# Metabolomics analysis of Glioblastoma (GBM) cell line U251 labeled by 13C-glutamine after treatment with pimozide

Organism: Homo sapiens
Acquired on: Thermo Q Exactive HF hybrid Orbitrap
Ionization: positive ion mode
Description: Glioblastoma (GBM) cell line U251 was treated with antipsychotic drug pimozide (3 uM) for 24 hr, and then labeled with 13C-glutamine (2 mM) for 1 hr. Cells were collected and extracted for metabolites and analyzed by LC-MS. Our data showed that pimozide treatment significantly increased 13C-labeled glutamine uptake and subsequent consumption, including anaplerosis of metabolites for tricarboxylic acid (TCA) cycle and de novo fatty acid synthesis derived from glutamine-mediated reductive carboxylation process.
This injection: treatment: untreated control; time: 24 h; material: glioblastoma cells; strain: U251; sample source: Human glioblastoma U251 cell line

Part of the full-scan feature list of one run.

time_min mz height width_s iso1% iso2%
18.73 404.218 2.2e5 2 - -
18.74 269.209 2.9e5 4 16 -
18.74 186.185 2.2e5 3 11 -
18.75 213.185 8.3e5 2 13 -
18.75 230.211 1.9e5 3 15 -
18.75 208.169 1.7e5 3 18 -
18.75 282.205 1.6e5 2 15 -
18.75 235.167 1.5e5 4 - -
18.77 230.247 4.5e5 10 - -
18.77 346.221 1.8e5 9 21 -
18.82 311.182 2.1e5 3 - -
18.83 415.212 2.4e5 3 25 -
18.83 231.137 1.7e5 2 14 -
18.83 432.237 5.9e5 3 28 5
18.83 437.192 1.9e5 3 31 -
18.84 256.226 1.5e5 5 19 -
18.84 113.059 8.6e5 3 5 -
18.84 301.164 8.1e5 3 17 -
18.84 323.146 6.8e5 7 16 -
18.84 279.195 1.8e5 4 16 -
18.85 111.020 1.7e5 27 - -
18.89 200.237 2.3e5 16 - -
18.95 297.205 1.7e5 4 - -
18.95 328.211 1.6e5 3 20 -
18.96 241.177 3.6e5 3 15 -
18.96 219.195 2.2e5 3 10 -
18.96 304.299 1.2e6 3 23 3
18.96 335.218 4.3e5 4 19 -
18.96 313.236 2.2e5 5 - -
18.96 330.263 1.5e5 6 - -
18.99 263.221 1.9e5 2 - -
19.00 280.248 2.5e5 2 - -
19.00 253.179 1.7e5 4 - -
19.01 225.185 2.9e5 4 14 -
19.02 269.172 5.4e5 2 14 -
19.02 308.243 2.1e5 2 - -
19.02 313.198 2.1e5 2 19 -
19.03 197.153 2.0e5 7 12 -
19.04 307.224 1.6e5 5 - -
19.06 310.201 1.2e6 2 19 2
19.06 332.279 2.2e5 2 19 -
19.06 251.164 2.2e5 6 16 -
19.06 338.232 1.6e5 2 17 -
19.06 326.195 1.6e5 2 - -
19.07 198.185 2.9e5 4 14 -
19.12 332.279 3.0e5 2 22 -
19.12 337.234 2.1e5 3 - -
19.15 283.226 2.1e5 3 17 -
19.15 265.216 1.9e5 2 16 -
19.15 191.179 4.0e5 3 - -
19.15 195.101 3.2e5 2 10 -
19.15 151.148 1.6e5 2 8 -
19.15 272.258 3.3e5 3 19 -
19.18 376.305 1.8e5 3 24 -
19.19 215.256 1.2e6 18 8 -
19.21 298.200 3.9e5 2 16 -
19.24 337.104 7.9e5 2 21 3
19.24 149.059 1.9e5 2 10 -
19.27 298.346 1.7e5 5 24 -
19.29 200.201 2.1e5 3 16 -
19.31 378.211 2.2e5 2 21 -
19.31 307.188 1.7e5 8 18 -
19.31 74.060 2.6e5 20 - -
19.32 74.096 3.3e5 11 - -
19.38 228.268 3.4e5 20 18 -
19.39 214.216 4.0e5 2 15 -
19.39 74.096 3.2e5 3 - -
19.43 289.237 1.9e5 3 18 -
19.43 303.154 2.7e5 2 15 -
19.43 145.122 1.6e5 3 - -
19.45 354.284 1.0e6 3 - -
19.46 355.287 2.1e5 2 - -
19.47 269.163 1.6e5 2 23 22
19.47 317.268 2.2e5 2 18 -
19.47 253.179 1.7e5 3 17 -
19.50 74.096 3.2e5 6 - -
19.50 74.060 2.5e5 133 - -
19.50 283.226 1.8e5 20 - -
19.50 251.127 2.8e5 2 14 -
19.51 149.023 2.6e5 3 - -
19.51 332.330 8.4e5 7 26 3
19.55 255.193 1.6e5 4 - -
19.55 74.096 3.1e5 3 - -
19.56 294.263 2.1e5 3 19 -
19.56 241.216 2.7e5 3 16 -
19.56 229.169 1.5e5 29 - -
19.58 295.226 3.7e5 3 19 -
19.59 309.205 3.0e5 4 18 -
19.60 236.222 3.6e5 3 13 -
19.61 200.201 9.7e5 2 13 -
19.61 219.195 5.1e5 3 12 -
19.61 325.200 2.5e5 2 22 -
19.66 327.077 1.1e6 2 21 2
19.66 344.104 2.3e5 2 22 -
19.66 372.135 2.2e5 2 21 -
19.66 349.059 1.7e5 2 21 -
19.69 496.339 4.6e5 2 28 5
19.75 98.984 1.9e5 3 - -
19.79 319.224 4.6e5 3 20 -
19.79 342.299 2.1e5 3 22 -
